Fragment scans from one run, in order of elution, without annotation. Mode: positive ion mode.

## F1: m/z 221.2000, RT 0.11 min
203.1190:100 193.2007:13 185.1846:6 179.1619:11 177.2294:6 175.2114:25 163.0949:12 161.1539:22 147.1258:9 109.1020:8

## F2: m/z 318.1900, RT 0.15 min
301.0633:100 283.1619:10 243.2210:7 169.0819:9 156.9961:29 127.0403:6 125.0677:6 99.0507:13 97.0609:8 95.1281:5

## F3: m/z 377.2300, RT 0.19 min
377.2259:100 360.1924:15 359.1393:43 342.2462:7 341.3069:8 333.1761:8 331.2686:12 319.1258:9 317.0952:19 289.1649:7

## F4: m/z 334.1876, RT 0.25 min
317.1113:100 171.0719:32 169.0883:27 167.0867:22 123.1481:25 115.0530:28 113.0112:28 109.0181:22 101.1350:30 97.0576:32

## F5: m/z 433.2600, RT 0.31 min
416.1956:67 415.1737:100 398.2212:16 375.1989:28 373.1158:16 345.2489:21 320.9114:32 289.1411:21 275.1698:18 141.1670:16

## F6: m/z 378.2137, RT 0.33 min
360.1167:72 284.0395:51 236.0585:48 189.1576:48 141.0920:100 115.0755:51 113.0606:92 99.0445:87 98.1036:56 97.0657:96

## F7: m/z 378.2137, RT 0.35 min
361.1664:100 360.1669:73 343.2661:38 318.2263:16 248.1134:16 127.1332:15 115.0142:19 113.1208:52 99.0815:31 97.1185:33

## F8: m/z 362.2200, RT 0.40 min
362.2152:39 345.1474:100 344.3940:26 327.1486:21 285.1375:9 157.1047:16 123.1160:8 113.1101:10 99.0636:14 97.1053:10

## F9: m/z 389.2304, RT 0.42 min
372.2191:100 371.0533:72 331.2626:16 329.0251:10 317.2088:11 304.0152:14 301.0542:17 291.0895:17 285.0630:15 269.0761:13

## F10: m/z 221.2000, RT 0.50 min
203.1260:100 193.2404:14 179.1042:34 175.1515:43 165.1389:7 163.1598:16 161.0305:20 135.1506:7 125.1549:10 113.1245:9

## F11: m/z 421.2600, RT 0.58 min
404.2149:22 403.1853:100 385.1505:11 377.0605:13 375.3499:10 362.9653:20 361.1342:21 359.2914:16 333.3004:22 301.0348:8

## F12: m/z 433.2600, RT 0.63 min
416.2327:77 415.1485:100 389.0772:14 387.3875:15 375.2228:16 373.1327:31 345.1077:19 322.8633:23 321.0608:41 289.0574:17

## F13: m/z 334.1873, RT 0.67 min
334.1914:37 317.1263:100 316.2252:25 171.1976:29 169.0636:25 149.0868:21 115.0980:34 113.0585:23 101.0936:34 97.0700:27

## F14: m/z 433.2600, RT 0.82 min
416.2862:100 415.1936:93 398.1475:24 389.0563:25 375.2175:33 373.1669:34 345.1586:21 322.9224:24 320.9004:37 289.2469:19

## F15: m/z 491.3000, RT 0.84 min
474.2243:56 473.1989:100 456.2924:18 455.2912:14 446.8641:17 445.3018:13 433.2951:29 431.1549:44 416.8631:14 403.3343:21

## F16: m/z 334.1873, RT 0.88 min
317.1349:100 316.1206:27 299.1244:25 171.1595:42 169.1143:37 167.1591:30 115.1157:29 113.1306:27 101.0322:36 97.0996:32

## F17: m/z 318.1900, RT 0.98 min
301.1449:100 300.0576:9 283.1681:12 243.0123:9 169.2102:8 165.1413:4 157.1460:30 115.0761:4 101.1388:5 99.1364:15

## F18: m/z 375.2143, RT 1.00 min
358.2599:34 357.2334:100 340.2331:14 339.3078:11 331.1959:10 329.3415:10 319.1410:22 317.1729:14 315.0757:22 271.1022:13

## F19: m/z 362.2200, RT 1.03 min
345.1764:100 344.3610:30 327.1371:15 317.1302:7 157.0783:10 113.1044:9 111.0765:9 101.0244:11 99.0524:14 97.0391:9

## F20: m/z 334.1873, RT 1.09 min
317.1215:100 315.9868:41 299.2092:26 171.1470:31 169.0893:35 167.1230:27 115.0413:35 113.0318:29 101.0516:43 97.0837:36

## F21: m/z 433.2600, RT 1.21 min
416.2195:67 415.1802:100 397.2682:16 387.2301:13 375.1044:25 373.1298:26 345.1603:15 320.9742:25 313.1350:13 211.0695:13

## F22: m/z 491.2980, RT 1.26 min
474.3029:32 473.2047:100 456.2624:16 455.5109:12 433.2010:28 432.0878:8 431.2640:26 429.2672:9 403.2517:17 371.2075:8

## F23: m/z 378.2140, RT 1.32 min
360.1237:50 354.9302:49 244.8855:43 141.0916:61 123.0808:60 115.0764:66 113.0590:64 101.0599:44 99.0443:100 97.0649:98

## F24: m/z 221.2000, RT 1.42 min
204.1961:8 203.1054:100 193.1219:13 179.1173:15 163.1403:21 161.0635:8 147.1197:5 125.0935:7 113.0856:7 111.0944:6

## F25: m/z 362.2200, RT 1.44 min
345.1636:100 344.3772:25 343.3136:9 327.2114:18 303.0352:11 301.9676:12 299.1633:8 157.0457:10 99.1111:19 97.0839:10

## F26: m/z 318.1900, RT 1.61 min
301.1491:100 300.2755:9 283.2834:6 243.1406:8 169.0271:9 157.0344:23 113.0293:6 99.0329:15 97.0578:14 95.0562:6

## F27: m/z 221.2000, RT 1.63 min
221.2035:100 203.1978:35 179.0989:5 175.1884:11 165.0700:3 163.1822:8 161.1743:8 137.1666:3 133.1565:3 125.0435:3

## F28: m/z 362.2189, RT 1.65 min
345.1588:100 344.1955:24 327.1712:15 303.1949:8 302.2838:7 157.0738:10 115.1041:7 113.1447:10 101.1162:8 99.0299:11

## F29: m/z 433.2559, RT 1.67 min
416.2657:60 415.3166:100 397.3293:13 389.2437:18 375.2206:30 373.3022:33 359.2042:15 322.9301:15 320.8329:33 313.2556:14

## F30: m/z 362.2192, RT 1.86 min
345.1814:100 344.3342:35 327.0949:33 285.2263:10 232.2131:8 157.0511:13 113.1370:10 101.1294:12 99.0225:16 97.1305:9

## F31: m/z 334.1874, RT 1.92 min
317.1064:100 316.1397:31 299.0660:18 171.1659:33 169.1916:26 167.1508:18 115.0802:22 109.0864:25 99.0539:23 97.0839:30

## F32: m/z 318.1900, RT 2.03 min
301.1447:100 300.1862:10 283.1717:15 243.1689:6 169.0640:10 157.1467:32 115.0792:6 109.1019:6 99.0376:16 97.1315:9

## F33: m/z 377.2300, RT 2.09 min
360.1635:23 359.2199:100 342.2240:12 341.2744:12 319.0354:10 317.1696:26 289.3164:11 279.0344:8 205.2298:8 157.1529:8

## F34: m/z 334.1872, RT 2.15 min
317.1551:100 316.1678:58 171.1971:30 169.0829:33 149.0989:21 115.1044:33 113.0497:32 109.0902:22 101.0723:44 97.0530:32

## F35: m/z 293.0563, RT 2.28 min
275.0534:59 261.0524:100 243.0110:14 215.0633:92 197.0686:38

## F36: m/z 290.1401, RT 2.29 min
273.1130:20 272.1517:9 258.0991:5 227.1228:4 168.0979:100

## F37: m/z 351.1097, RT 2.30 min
304.3165:25 211.1353:25 210.1297:60 193.1026:56 192.0966:100 191.0903:37 171.1206:29 164.1238:34 163.1176:46 159.0771:13

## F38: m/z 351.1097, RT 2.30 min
333.1992:64 332.2661:57 331.3107:25 305.2408:12 304.3116:24 303.3268:13 218.1412:9 211.1065:54 210.1274:100 163.1007:11

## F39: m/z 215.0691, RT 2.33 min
197.0811:5 185.0483:3 183.0901:3 165.0553:11 137.1279:3 119.0331:100 101.0732:22 97.0291:10 83.0693:17 71.0824:7

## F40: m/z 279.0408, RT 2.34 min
261.0703:100 247.0092:51 243.0391:15 236.1306:79 215.0692:71 201.0420:51 197.0438:40 195.1252:42 183.0324:38 130.0426:49

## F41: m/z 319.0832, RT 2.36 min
302.1305:100 301.2252:85 300.2881:44 287.0592:40 283.1206:18 276.2134:16 273.2741:23 272.2038:19 265.3001:16 259.2065:33

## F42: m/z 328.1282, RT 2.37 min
210.0892:20 197.9781:16 196.0744:21 168.0780:28 134.0901:69 133.0868:90 117.0555:46 114.0667:100 106.9820:15 90.0630:28

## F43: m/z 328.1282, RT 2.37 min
311.1522:100 310.1622:36 283.1052:27 196.1275:17 178.0784:19 177.1293:16 134.0363:33 133.0395:42 113.9907:30 89.1205:16

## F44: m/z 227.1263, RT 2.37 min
227.1289:16 127.0161:10 114.0666:100

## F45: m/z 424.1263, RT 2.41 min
415.3699:75 407.2446:19 406.2609:27 392.1644:7 364.0579:10 311.1882:6 293.1041:7 210.1508:7 132.0561:100 114.0307:7

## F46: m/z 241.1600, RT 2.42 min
224.2343:4 223.1734:22 209.1570:4 198.0603:41 195.1655:3 181.0244:100 153.0296:3 135.1683:7 133.1332:7 60.9446:4

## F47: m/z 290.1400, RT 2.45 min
273.2066:6 258.0511:5 169.1574:3 168.0666:100

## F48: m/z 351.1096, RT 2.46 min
333.1873:10 332.3652:8 331.2920:6 293.1644:8 291.1429:13 268.9660:100 238.1110:19 237.0778:19 211.1812:7 210.1024:17

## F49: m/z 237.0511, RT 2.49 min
219.1511:25 205.0508:100 191.0326:4 177.1992:8 173.0992:8 123.1401:6 118.9972:18 104.1147:3

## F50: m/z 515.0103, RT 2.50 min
268.9998:50 186.9963:100 104.9926:33

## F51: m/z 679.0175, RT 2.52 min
268.9999:100 186.9964:47 104.9926:10

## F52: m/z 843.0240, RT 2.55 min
761.0509:41 679.0789:100 678.2716:9 597.0128:5 515.0518:15

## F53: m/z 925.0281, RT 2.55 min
843.0272:90 761.0790:100 760.1559:10 679.0660:6 597.0190:8

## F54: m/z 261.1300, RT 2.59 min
243.2080:5 228.9689:100 225.1504:51 201.1270:4 183.0038:81 177.0939:19 165.0532:5

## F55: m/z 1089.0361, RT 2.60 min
1007.0327:60 1006.2844:10 925.0312:100 843.0703:12 761.0406:8

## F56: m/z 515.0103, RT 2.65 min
268.9998:48 186.9963:100 104.9926:32

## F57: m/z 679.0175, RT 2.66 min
268.9999:100 186.9964:48 104.9926:11

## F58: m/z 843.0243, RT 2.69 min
761.0208:39 679.0249:100 677.7636:3 597.0162:5 515.0199:15

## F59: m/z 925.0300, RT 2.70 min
843.1331:74 842.5102:14 761.0416:100 759.5903:4 679.0763:5 597.0294:8

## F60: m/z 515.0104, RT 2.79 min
268.9998:48 186.9963:100 104.9926:30

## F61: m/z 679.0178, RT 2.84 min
268.9997:100 186.9962:47 104.9925:11

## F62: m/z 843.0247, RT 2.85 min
760.9319:52 678.9891:100 678.3119:10 596.8958:5 514.9982:16

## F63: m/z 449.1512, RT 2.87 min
449.1490:12 393.0883:100 337.0253:57 260.9936:8

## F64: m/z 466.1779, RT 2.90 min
449.7652:4 449.0912:100

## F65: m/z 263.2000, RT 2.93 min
245.1456:5 174.1628:100 130.0692:48

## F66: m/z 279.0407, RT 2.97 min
279.0408:50 216.1130:6 174.1497:7 146.0641:100

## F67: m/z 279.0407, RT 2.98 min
261.1906:17 247.1747:7 221.0702:3 218.9965:4 205.0278:20 174.1609:8 149.0363:4 146.0293:100

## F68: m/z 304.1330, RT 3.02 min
304.1332:100 287.2092:7 286.2441:5 285.1555:5 140.1344:99

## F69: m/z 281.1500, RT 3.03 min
263.1525:21 249.1157:100 248.1148:44 245.1439:4 221.1371:22 220.1700:8 206.0985:16 205.0973:16 148.0498:6 140.1458:36

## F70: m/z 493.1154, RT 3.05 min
475.2940:75 474.3292:30 461.2443:21 457.3295:21 449.2201:20 437.2086:48 435.2986:34 433.2302:44 411.0622:21 391.1163:100

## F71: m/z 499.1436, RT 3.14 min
499.1434:11 443.0809:100 387.0179:30 331.0874:3 245.0951:26 213.0091:12 198.9932:15 189.0321:18

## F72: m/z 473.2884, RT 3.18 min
467.4518:7 455.2534:13 441.2374:5 426.3024:15 417.1892:6 415.2014:5 373.1836:100 333.1607:17 302.2348:11 184.1114:5

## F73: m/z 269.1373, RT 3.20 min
251.1349:100 237.1342:17 233.1783:15 223.2065:11 209.1286:18 186.9066:8 181.0847:13 169.1497:9 165.1827:7 123.1532:12

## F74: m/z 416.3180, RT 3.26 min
416.3212:100 399.2012:6 398.2319:3 384.2279:1 381.1818:2 371.3137:1 357.2151:1 356.3606:1 330.8567:1 216.1775:1

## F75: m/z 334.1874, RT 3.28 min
317.1860:100 316.2314:97 299.2544:18 171.0950:35 169.1698:27 167.0558:25 115.0519:31 113.0723:25 101.0921:32 97.1242:36

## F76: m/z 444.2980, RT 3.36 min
427.3055:86 426.3842:7 386.2785:9 295.1607:100 195.0888:12

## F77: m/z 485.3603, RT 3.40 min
485.3641:97 467.2005:6 429.0555:8 405.2648:8 385.2529:28 302.1845:46 289.0798:3 184.1541:100 102.0597:8

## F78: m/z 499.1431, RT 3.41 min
499.1437:9 443.0811:100 387.0180:31 245.0952:34 198.9933:20 189.0322:24

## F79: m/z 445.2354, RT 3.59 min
429.0550:12 428.2816:100 427.2101:36 413.2350:4 409.2709:5 387.2068:4 385.1614:5 357.0586:3 295.2147:3

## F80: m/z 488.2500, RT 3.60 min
482.7838:6 482.1412:59 471.3434:100 470.5034:7 440.0879:13 298.1425:5 274.0884:60 216.0860:55

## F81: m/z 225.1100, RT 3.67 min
207.1486:75 179.1104:16 165.0552:27 153.0818:100 125.1298:12 109.0924:11 99.1252:22 97.0692:13 81.1089:93 55.0355:59

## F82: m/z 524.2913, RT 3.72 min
518.7693:4 515.9540:89 515.0667:4 506.8851:38 476.4587:3 466.2278:7 465.2655:5 464.3125:4 452.8411:5 444.3499:100

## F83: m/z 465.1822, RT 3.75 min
465.1805:19 447.1722:5 433.1565:99 409.1192:19 387.1956:60 377.0938:42 369.1849:17 331.1323:100 321.0310:6 117.0106:5

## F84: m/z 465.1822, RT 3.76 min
433.1288:100 409.1200:39 408.2113:6 387.1828:64 331.1462:4

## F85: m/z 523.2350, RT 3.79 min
506.2140:31 505.3143:41 504.4352:11 491.2480:5 487.3239:5 479.2400:7 465.1354:100 463.1966:41 449.3445:10 335.3174:6

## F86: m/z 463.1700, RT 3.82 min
463.1697:48 407.1040:100 351.0410:19 275.0093:13

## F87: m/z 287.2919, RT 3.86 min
269.1858:25 259.1403:4 227.1899:3 202.1056:8 201.1122:3 159.1941:4 147.1143:100 128.0836:12 104.0654:9

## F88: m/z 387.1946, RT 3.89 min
387.1957:11 331.1322:100 275.0695:9 231.0793:7 175.0165:12

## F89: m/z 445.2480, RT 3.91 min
445.2465:21 429.1778:5 428.2831:100 427.2678:69 385.1805:5

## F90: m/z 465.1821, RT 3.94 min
465.1808:22 447.1725:5 433.1566:100 409.1194:19 387.1956:61 377.0938:41 369.1849:16 331.1324:98 321.0307:7 117.0106:5

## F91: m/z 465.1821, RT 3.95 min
433.1342:100 409.0977:44 408.1704:5 387.1803:66 331.1134:4

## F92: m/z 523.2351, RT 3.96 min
523.2280:100 514.7950:2 506.2821:14 505.3309:4 504.4902:1 487.4368:1 479.1944:1 465.1112:14 463.1496:5 351.1276:1

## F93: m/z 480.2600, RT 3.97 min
463.1669:100 447.8873:5 424.1305:37 407.1042:62 369.1841:38 351.0414:6 180.0409:6 179.0473:7 164.0501:5 133.0857:7

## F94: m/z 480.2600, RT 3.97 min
472.4385:9 471.8274:18 464.1743:4 463.2053:100 462.1467:5 425.2190:3 424.1596:9 400.3074:30

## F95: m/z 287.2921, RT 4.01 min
287.2935:100 269.2458:1 147.0850:17 128.0637:2 104.0539:2

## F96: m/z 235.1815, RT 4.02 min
217.1179:14 86.0949:100

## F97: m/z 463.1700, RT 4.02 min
463.1687:41 407.1042:100 351.0412:19 275.0095:13

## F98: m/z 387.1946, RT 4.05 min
387.1954:11 331.1320:100 275.0694:9 231.0792:7 175.0163:11

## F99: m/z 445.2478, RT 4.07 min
429.0983:13 428.3104:100 427.2281:70 401.2014:4 387.1325:3 385.1411:7 369.3152:3 313.2612:4

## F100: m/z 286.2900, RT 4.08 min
147.1156:100 146.0912:9 128.0678:14 104.0868:12

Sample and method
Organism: Homo sapiens
MS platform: LTQ Velos ETD
Method: lipidomics LC-MS/MS positive mode
Clinical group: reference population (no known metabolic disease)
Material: cerebrospinal fluid
Title: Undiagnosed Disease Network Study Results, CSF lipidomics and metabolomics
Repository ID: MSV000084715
